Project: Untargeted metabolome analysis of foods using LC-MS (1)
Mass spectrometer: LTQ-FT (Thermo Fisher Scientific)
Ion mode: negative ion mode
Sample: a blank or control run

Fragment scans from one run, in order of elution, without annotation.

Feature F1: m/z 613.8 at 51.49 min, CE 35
275.8 5
310.4 7
397.3 15
433.9 7
434.9 14
477.0 5
484.4 10
485.8 11
498.8 21
517.2 21
518.0 13
519.3 5
526.2 7
530.2 8
532.4 7
549.1 16
559.5 8
567.1 100
570.0 6
572.0 5
573.0 8
574.7 12
582.0 12
584.8 15
585.9 5
595.4 60
596.1 28
597.1 13

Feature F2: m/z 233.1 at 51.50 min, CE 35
215.1 100

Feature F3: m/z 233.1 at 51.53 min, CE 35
215.1 100
233.0 3

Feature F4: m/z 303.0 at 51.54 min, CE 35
257.1 4
259.1 8
285.1 100

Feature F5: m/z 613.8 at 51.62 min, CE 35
242.2 24
382.4 16
445.5 7
466.9 8
470.1 12
509.3 54
514.1 31
537.8 21
538.6 46
544.4 31
566.7 90
568.0 85
568.6 71
577.4 81
580.8 78
582.8 42
584.5 70
586.1 51
590.9 24
594.8 44
595.8 82
596.9 100
598.9 17
604.1 22
605.5 81

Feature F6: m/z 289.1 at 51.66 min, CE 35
227.2 8
253.2 11
271.2 100
273.1 4

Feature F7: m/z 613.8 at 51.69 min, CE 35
217.1 8
285.2 10
384.5 42
401.3 38
425.4 16
475.7 14
501.5 14
510.2 30
517.2 20
529.9 33
538.2 14
539.5 10
545.0 28
549.1 22
550.4 21
553.7 26
567.9 8
569.7 20
576.2 9
577.0 24
578.1 26
590.3 23
591.4 14
595.0 32
595.8 42
598.0 12
604.2 59
605.3 100

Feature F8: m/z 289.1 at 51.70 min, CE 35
253.2 16
255.3 5
262.5 5
271.2 100

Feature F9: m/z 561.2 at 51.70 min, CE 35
239.1 13
291.2 5
373.1 6
381.4 10
401.1 36
451.3 20
467.3 11
479.0 15
486.8 9
493.1 16
493.9 9
498.0 51
515.2 41
516.0 13
517.2 18
518.4 6
523.2 27
524.0 14
537.5 100
539.5 19
540.9 4
542.7 85
543.7 13
551.6 5
552.4 45
561.1 6

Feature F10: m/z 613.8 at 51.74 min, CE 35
351.5 7
372.1 9
399.2 32
488.1 17
497.3 13
517.3 31
533.9 10
539.6 33
541.9 9
545.1 10
567.6 100
571.3 21
590.2 8
592.9 11
595.2 65
595.9 45
596.8 30
597.9 11

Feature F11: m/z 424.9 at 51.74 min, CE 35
235.3 15
265.0 21
283.1 23
301.4 21
307.0 26
311.3 7
318.3 8
335.3 29
348.9 14
357.1 20
361.3 14
362.1 19
364.2 55
369.0 14
371.2 54
377.3 25
378.1 66
378.7 26
379.4 21
380.9 76
381.8 18
389.1 18
392.2 22
397.2 11
405.3 61
406.2 100
406.9 77
415.5 78

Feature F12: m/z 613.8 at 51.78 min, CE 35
232.9 6
269.0 7
330.2 12
368.2 13
423.3 11
441.8 12
461.1 8
468.2 12
476.0 14
483.5 25
501.6 10
522.8 12
539.7 33
551.6 44
567.1 100
568.2 22
569.0 15
570.6 32
582.5 20
587.2 6
593.2 10
595.9 36
604.5 78
605.1 16
611.3 17
614.0 70

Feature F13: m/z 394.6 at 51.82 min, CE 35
157.1 9
202.0 15
249.2 18
253.1 10
262.2 43
262.9 46
293.3 23
304.9 14
311.2 36
326.0 21
334.3 47
337.0 37
338.2 15
346.5 8
348.1 15
349.1 100
350.3 48
351.3 49
353.1 5
358.0 58
364.4 27
374.6 8
376.1 23
377.2 89

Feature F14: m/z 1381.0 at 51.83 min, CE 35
1286.1 100

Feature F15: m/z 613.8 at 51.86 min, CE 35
427.1 21
477.9 9
481.3 14
482.3 10
483.5 29
527.1 26
528.9 7
532.3 12
539.6 44
545.2 46
567.8 100
579.0 8
583.1 13
590.0 22
592.9 36
594.7 77
595.9 65

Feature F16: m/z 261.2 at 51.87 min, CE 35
214.8 3
217.0 8
227.2 3
243.2 100

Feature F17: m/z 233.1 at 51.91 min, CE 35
215.2 100

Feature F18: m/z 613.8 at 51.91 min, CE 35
293.2 23
429.3 10
431.6 9
454.8 13
469.5 5
485.2 7
509.0 4
516.4 7
517.6 18
521.2 21
540.2 10
545.2 9
549.0 4
554.0 12
567.5 34
568.1 9
570.1 16
572.4 27
577.1 8
586.7 37
587.4 4
595.1 100
596.4 10
599.1 4
604.9 8

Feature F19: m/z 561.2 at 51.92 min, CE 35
361.3 8
416.2 11
441.9 6
472.0 10
492.7 7
493.3 6
498.5 29
509.5 70
514.6 51
516.6 41
517.3 10
524.2 62
528.9 20
531.1 13
534.4 22
539.1 34
542.8 100
543.6 58

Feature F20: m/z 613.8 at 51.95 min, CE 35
235.1 6
329.1 6
425.4 9
463.9 20
486.1 4
500.4 8
517.7 21
526.7 5
553.0 13
555.3 4
557.0 7
567.5 100
569.4 20
571.4 15
576.4 8
595.3 51
596.4 50
599.2 4

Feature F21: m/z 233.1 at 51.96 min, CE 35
215.2 100

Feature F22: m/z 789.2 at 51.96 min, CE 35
447.1 33
480.1 62
636.9 35
679.7 45
689.4 14
701.2 70
714.8 33
721.0 48
726.8 61
735.1 33
743.0 81
766.0 70
770.4 100
771.1 17
771.9 74

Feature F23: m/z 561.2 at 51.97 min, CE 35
184.9 7
366.1 16
372.4 24
373.1 12
402.4 12
411.3 36
417.3 14
431.1 22
440.0 17
443.0 14
457.6 23
461.0 13
465.3 30
481.1 13
487.9 13
514.9 100
517.3 34
524.9 26
530.6 4
542.6 63
543.5 87
544.2 33
551.7 63
552.5 10
553.1 26
559.1 20

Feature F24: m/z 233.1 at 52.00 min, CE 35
215.2 100

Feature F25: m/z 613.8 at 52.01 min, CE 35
341.3 22
396.1 11
398.3 7
404.2 10
421.3 12
479.8 31
498.9 29
513.3 12
519.1 8
522.1 6
528.3 21
539.2 9
550.1 29
551.1 10
553.2 14
564.1 19
566.8 11
567.9 23
577.0 13
577.8 32
581.7 37
595.1 68
595.9 100
599.7 12
604.2 76

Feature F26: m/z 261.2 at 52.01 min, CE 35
215.0 4
243.2 100

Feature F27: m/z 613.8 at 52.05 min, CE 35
313.2 33
343.1 32
358.0 12
372.4 23
442.1 10
463.2 42
470.1 26
514.1 11
523.2 9
524.3 33
528.3 34
550.7 41
567.2 100
568.2 61
570.9 33
576.2 9
577.5 11
581.9 14
590.3 61
595.1 22
596.2 29
604.2 30

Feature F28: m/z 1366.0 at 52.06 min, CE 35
1227.5 36
1321.2 100

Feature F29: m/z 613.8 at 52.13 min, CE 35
192.0 7
293.3 17
370.0 13
402.0 27
438.1 7
444.8 18
498.0 28
503.9 14
518.0 62
521.2 55
524.0 20
528.5 21
541.9 10
556.7 13
560.1 26
564.1 6
567.0 82
568.1 100
569.2 34
570.5 24
583.6 47
587.6 21
590.5 29
591.9 33
595.2 55
596.4 58
599.1 28
604.9 98

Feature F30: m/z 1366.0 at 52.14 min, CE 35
1299.6 100

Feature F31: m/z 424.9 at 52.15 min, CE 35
228.1 5
299.7 13
327.4 7
329.2 30
334.3 6
340.2 3
351.2 15
355.1 4
357.5 12
361.3 27
364.3 10
377.2 12
378.3 40
379.2 24
380.7 20
381.4 3
387.1 6
388.5 7
389.3 30
397.0 23
398.2 6
406.5 4
407.4 100
410.4 10
425.0 15

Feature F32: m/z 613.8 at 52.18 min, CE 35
253.1 29
273.3 18
359.2 51
382.0 76
397.3 31
417.5 18
419.4 14
426.4 25
452.3 43
479.1 40
500.2 19
521.3 85
526.0 29
539.2 89
542.2 13
548.0 100
555.2 15
567.3 40
567.9 29
569.2 81
570.2 97
575.4 53
585.8 18
590.2 27
592.2 14
595.0 41
596.3 20
604.4 78

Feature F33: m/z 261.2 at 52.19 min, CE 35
214.9 7
217.1 3
243.1 100
245.3 6

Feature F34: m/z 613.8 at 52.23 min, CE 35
375.0 17
385.0 18
430.2 12
451.5 11
461.2 10
463.5 11
464.3 17
507.2 11
509.4 9
515.2 10
520.9 6
524.1 8
525.1 14
539.9 11
545.5 13
547.2 6
552.1 6
555.0 6
556.0 17
567.3 100
590.6 30
592.2 58
593.1 12
595.3 29
596.1 39
604.8 7
605.7 36
613.8 19

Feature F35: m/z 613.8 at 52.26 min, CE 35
353.2 8
366.8 9
373.3 19
405.3 53
440.3 10
506.1 12
507.4 14
509.7 31
527.9 9
540.8 11
544.9 15
546.3 11
550.2 11
552.1 58
558.2 10
565.8 49
567.6 31
568.2 18
569.2 21
570.0 10
572.6 12
577.9 46
595.0 61
595.8 34
596.5 10
597.3 17
598.7 8
604.9 100

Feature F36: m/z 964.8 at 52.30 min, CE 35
791.3 9
875.0 33
931.1 100
942.1 5

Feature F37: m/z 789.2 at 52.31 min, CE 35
521.3 69
575.2 15
642.9 15
665.9 10
705.1 10
718.0 16
721.8 29
726.3 19
744.2 13
747.0 48
753.2 12
757.5 85
758.3 19
759.9 71
770.2 100
771.0 31
773.8 12
780.5 25
789.5 15

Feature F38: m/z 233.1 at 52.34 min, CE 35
215.2 100
217.1 3
233.5 4

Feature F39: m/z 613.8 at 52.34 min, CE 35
269.2 9
417.6 18
454.4 7
514.6 12
516.2 10
521.0 18
521.8 13
525.5 12
526.2 15
531.3 15
532.1 6
535.9 22
537.5 15
542.1 11
543.2 8
546.2 10
554.5 11
555.2 13
567.1 35
567.9 55
569.7 9
571.3 9
582.1 15
583.2 22
583.8 26
584.5 21
594.8 34
595.6 100

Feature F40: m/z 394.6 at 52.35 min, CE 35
169.3 11
253.3 10
257.0 20
278.1 51
283.2 12
299.3 10
300.4 53
301.3 17
307.3 15
323.0 15
325.2 13
326.9 23
334.7 11
336.3 43
337.1 12
346.1 32
348.3 64
349.3 49
350.4 65
351.3 67
351.9 24
357.2 38
358.1 54
376.1 32
377.1 100
379.0 15
385.0 12
386.6 15

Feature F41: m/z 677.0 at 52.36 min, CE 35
439.2 8
581.2 32
614.8 22
619.8 63
630.9 17
632.5 63
644.5 27
646.4 9
659.0 100
677.4 13

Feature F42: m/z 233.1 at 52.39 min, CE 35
215.0 100

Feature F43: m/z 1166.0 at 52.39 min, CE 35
905.9 17
1006.0 100
1016.4 8
1071.7 21
1129.5 23

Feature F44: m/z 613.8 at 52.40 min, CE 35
349.0 8
416.6 6
465.4 5
514.0 9
532.1 10
550.3 11
555.8 5
559.5 7
567.5 19
568.2 3
569.7 8
574.0 10
578.1 33
595.6 100

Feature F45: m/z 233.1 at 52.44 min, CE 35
215.2 100
217.1 3

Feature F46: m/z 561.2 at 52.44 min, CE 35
271.4 12
389.0 22
412.8 26
415.4 11
456.9 14
468.9 13
469.7 13
476.9 18
481.1 9
494.0 31
501.1 33
515.0 100
517.9 16
523.7 11
533.0 43
543.0 87
543.8 39

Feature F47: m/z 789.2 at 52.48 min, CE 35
626.1 22
697.9 22
727.2 9
735.1 33
742.8 64
743.8 27
744.7 18
745.5 30
752.8 32
757.4 14
759.7 27
770.2 72
770.9 100
771.8 45
779.1 24

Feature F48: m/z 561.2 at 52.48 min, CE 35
175.0 12
388.8 9
425.0 6
428.8 23
432.0 5
456.0 46
465.4 30
470.9 21
471.9 15
477.1 8
480.7 4
485.3 5
498.1 28
515.2 100
516.1 24
518.2 4
519.0 22
524.2 13
540.8 9
542.9 33
543.7 12
551.5 14
552.3 5
561.0 15

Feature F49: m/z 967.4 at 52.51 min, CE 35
835.8 74
879.0 29
895.5 100
909.7 23
921.6 12
939.8 40
948.7 27
950.0 29

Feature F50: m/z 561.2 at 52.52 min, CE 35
253.1 17
313.3 4
332.1 21
373.6 27
405.1 6
407.1 18
413.0 8
415.4 4
416.9 7
475.4 11
481.3 24
482.9 21
488.8 7
496.9 4
499.0 25
502.6 45
505.7 13
515.0 85
517.0 100
518.1 7
526.6 14
532.5 6
533.6 7
537.7 32
538.8 27
542.9 75
545.9 8
551.9 11

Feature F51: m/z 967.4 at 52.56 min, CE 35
561.9 38
710.7 39
771.0 42
823.5 76
853.3 68
894.8 72
921.4 34
967.6 100
